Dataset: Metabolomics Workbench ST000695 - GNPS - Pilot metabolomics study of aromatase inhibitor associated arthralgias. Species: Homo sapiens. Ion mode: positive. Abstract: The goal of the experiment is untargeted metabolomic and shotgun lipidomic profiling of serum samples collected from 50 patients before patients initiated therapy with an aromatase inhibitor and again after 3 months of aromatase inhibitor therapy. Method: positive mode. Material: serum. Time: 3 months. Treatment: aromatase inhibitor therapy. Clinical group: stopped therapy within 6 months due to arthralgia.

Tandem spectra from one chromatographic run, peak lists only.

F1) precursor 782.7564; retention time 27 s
# mass, norm. int. [%]
782.7610, 71
733.4150, 53
684.7925, 21
684.4107, 32
610.8454, 36
602.7977, 24
602.7709, 36
586.8071, 100
504.8076, 44
488.8320, 71
406.8268, 47
390.8567, 24
332.8914, 43
316.9204, 32
308.8562, 64
307.0151, 29
292.8781, 28
234.9153, 29

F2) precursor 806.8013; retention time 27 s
# mass, norm. int. [%]
806.8052, 80
803.8947, 3
708.8535, 7
708.8279, 23
626.8314, 39
610.8508, 100
528.8922, 2
528.8431, 52
512.8736, 76
430.8802, 5
430.8572, 10
414.8943, 44
332.8927, 93
316.9184, 43
236.9105, 4
234.9161, 54
218.9420, 9
136.9398, 14

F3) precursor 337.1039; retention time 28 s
# mass, norm. int. [%]
337.1065, 100
292.8858, 2
238.9121, 46
236.9161, 61
194.9092, 4
178.8794, 13
178.8725, 5
176.8759, 9
140.9381, 24
138.9388, 100
136.9424, 22
96.9314, 5

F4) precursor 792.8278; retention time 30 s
# mass, norm. int. [%]
732.7856, 72
694.9582, 35
634.7972, 100
498.9171, 59
416.8636, 81
340.8780, 49
332.8996, 97
203.1658, 94
176.8693, 35
147.1022, 16
145.1199, 48
89.0585, 25

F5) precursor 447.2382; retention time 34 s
# mass, norm. int. [%]
447.2418, 100
430.1966, 14
416.2219, 2
371.0363, 2
295.1345, 2
267.1326, 2
263.0070, 1
226.1271, 1
226.1186, 2
225.1170, 1
195.1223, 5
195.0368, 1
194.1215, 3
194.1111, 2
176.8762, 2
60.0661, 2
60.0587, 2
59.0625, 17

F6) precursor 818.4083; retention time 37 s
# mass, norm. int. [%]
818.4102, 16
432.2383, 50
415.2113, 100
404.2061, 11
387.1799, 21
281.1382, 5
135.0804, 2
119.0859, 10

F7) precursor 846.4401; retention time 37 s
# mass, norm. int. [%]
846.4407, 15
432.2375, 40
415.2108, 100
281.1388, 8
135.0808, 3
119.0860, 12

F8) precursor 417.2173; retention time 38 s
# mass, norm. int. [%]
417.2165, 100
399.1991, 2
283.1414, 2
137.0859, 2
136.0838, 3
135.0790, 4
133.0699, 2
121.0930, 11
120.0893, 45
119.0859, 68
117.0703, 2
107.0842, 2

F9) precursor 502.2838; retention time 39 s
# mass, norm. int. [%]
502.2800, 100
485.3556, 1
467.3751, 2
431.3323, 4
415.2102, 21
135.0750, 2
119.0995, 2
119.0849, 10
88.0762, 20

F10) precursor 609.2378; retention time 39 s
# mass, norm. int. [%]
609.2380, 36
195.0355, 100
116.9672, 8

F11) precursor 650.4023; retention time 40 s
# mass, norm. int. [%]
650.4056, 100
456.1688, 4
455.1564, 2
453.1599, 2
437.1996, 3
432.2483, 3
432.2303, 2
415.2119, 27
387.1834, 1
219.1740, 57
135.0820, 2
119.0874, 5

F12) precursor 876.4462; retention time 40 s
# mass, norm. int. [%]
859.4031, 6
462.2793, 11
462.2535, 5
462.2213, 4
461.2713, 19
460.2711, 17
445.2133, 100
437.1897, 12
432.2363, 27
417.2181, 5
416.2132, 4
415.2121, 80
281.1468, 3
252.0998, 4
224.1075, 5
194.1160, 19
135.0806, 3
119.0840, 8

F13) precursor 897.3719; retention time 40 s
# mass, norm. int. [%]
897.3788, 13
483.1689, 64
453.1643, 100

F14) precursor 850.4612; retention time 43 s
# mass, norm. int. [%]
850.4531, 48
833.5820, 6
437.1939, 6
436.2488, 22
435.2464, 39
434.2461, 55
433.2400, 42
432.2387, 18
419.2218, 31
418.2195, 73
417.2178, 100
416.2142, 75
415.2107, 31
283.1434, 4
281.1382, 6
135.0793, 6
120.0899, 12
119.0858, 22

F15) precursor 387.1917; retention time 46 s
# mass, norm. int. [%]
387.1944, 89
370.1854, 19
331.1303, 100
314.1218, 20
313.1289, 3
275.0629, 10
243.0819, 2
231.0774, 9
227.0454, 3
175.0157, 37
157.1037, 2
147.1117, 3
105.0704, 4
83.0508, 2

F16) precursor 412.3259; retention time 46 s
# mass, norm. int. [%]
412.3250, 100
403.7939, 7
395.2987, 90
394.2826, 6
359.2813, 3
283.1763, 13
263.1882, 2
245.2023, 5
177.1109, 4
159.1382, 5
147.0982, 2
133.0850, 6
115.1115, 4
103.0801, 3
101.0975, 2
89.0613, 9
59.0520, 5
57.0711, 3

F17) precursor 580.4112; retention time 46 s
# mass, norm. int. [%]
580.4179, 100
571.9070, 18
476.1422, 4
415.2139, 1
285.7143, 3
235.1494, 2
205.1430, 6
203.1626, 3
195.0361, 1
189.1480, 2
177.1066, 1
175.1297, 2
159.1422, 3
147.1011, 4
145.1248, 1
133.0909, 4
89.0588, 3
59.0526, 2

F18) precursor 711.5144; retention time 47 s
# mass, norm. int. [%]
711.5109, 100
454.1566, 18
453.1714, 69
453.1475, 15
437.1880, 12
415.2141, 63
280.0944, 14
279.0916, 40

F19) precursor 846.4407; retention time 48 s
# mass, norm. int. [%]
846.4419, 10
432.2382, 30
415.2112, 100
281.1390, 6
135.0807, 2
119.0861, 9

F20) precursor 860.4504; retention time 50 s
# mass, norm. int. [%]
860.4405, 9
474.2673, 3
446.2534, 58
445.2374, 2
437.1931, 10
432.2380, 7
429.2267, 100
415.2105, 24
295.1520, 2
133.1008, 5
119.0863, 8

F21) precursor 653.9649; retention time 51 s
# mass, norm. int. [%]
653.9664, 100
645.4622, 3
645.4471, 2
644.9490, 6
467.3291, 2
415.2121, 1
398.2942, 1
329.7368, 1
195.0349, 1
191.1304, 3
189.1483, 3
177.1118, 2
159.1411, 1
147.1044, 1
145.1222, 2
133.0862, 4
131.1085, 3
103.0747, 1

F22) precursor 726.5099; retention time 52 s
# mass, norm. int. [%]
726.5095, 100
718.0106, 8
660.4372, 2
453.1649, 3
438.2063, 3
438.1797, 1
432.2405, 11
415.2151, 32
397.1951, 2
312.2397, 5
312.1779, 2
312.1600, 6
191.1252, 2
145.1281, 2
133.0861, 1
119.0839, 8
101.0976, 1
89.0628, 2

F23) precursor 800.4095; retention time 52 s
# mass, norm. int. [%]
800.4101, 16
432.2360, 25
415.2091, 100
386.2094, 28
369.1831, 55
313.1184, 12
281.1387, 5
135.0795, 2
119.0854, 8

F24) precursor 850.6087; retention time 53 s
# mass, norm. int. [%]
850.6039, 100
842.0699, 2
833.6054, 1
454.1744, 2
453.1707, 3
438.1939, 7
437.1953, 7
436.2513, 2
436.1579, 20
435.1613, 20
434.2457, 2
433.2516, 2
419.2245, 2
418.2175, 5
417.2168, 8
416.2113, 7
415.2083, 5
119.0854, 2

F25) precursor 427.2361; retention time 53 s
# mass, norm. int. [%]
427.2354, 100
410.3191, 8
409.3153, 2
391.3175, 5
356.3103, 1
284.1816, 2
283.1788, 4
276.1206, 1
253.1253, 1
159.1315, 1
134.0872, 1
89.0604, 2
59.0631, 35

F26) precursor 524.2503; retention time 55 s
# mass, norm. int. [%]
524.2544, 15
507.2286, 7
451.1631, 100
450.1531, 4
433.1563, 8
395.1014, 22
387.1948, 9
377.0909, 7
339.0386, 2
331.1321, 13

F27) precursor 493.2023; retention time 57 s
# mass, norm. int. [%]
485.3413, 9
484.3538, 56
476.2953, 39
451.1642, 100
448.2218, 11
433.1728, 16
395.1017, 52
364.1803, 7
364.1691, 10
331.1394, 20
263.7079, 7
203.1568, 9
196.0400, 6
195.0333, 52
191.1291, 6
189.1412, 12
159.1363, 16
133.0844, 6

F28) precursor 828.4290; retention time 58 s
# mass, norm. int. [%]
828.4377, 18
460.2668, 14
444.2484, 4
443.2318, 4
432.2340, 19
430.2698, 6
415.2099, 37
414.2260, 90
397.2005, 100
281.1366, 4
263.1268, 9
247.1283, 3
217.1276, 2
133.0835, 3
119.0838, 17

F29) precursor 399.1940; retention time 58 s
# mass, norm. int. [%]
399.1942, 56
343.1295, 100
338.9638, 4
299.1603, 4
287.0682, 25
283.1060, 7
235.1540, 3
227.0461, 7
199.0699, 4
175.0125, 5
129.0710, 7
128.0603, 3
119.0847, 18
98.9855, 2
83.0493, 9

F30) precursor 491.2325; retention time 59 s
# mass, norm. int. [%]
491.2315, 100
473.3748, 2
119.0806, 1
59.0621, 13
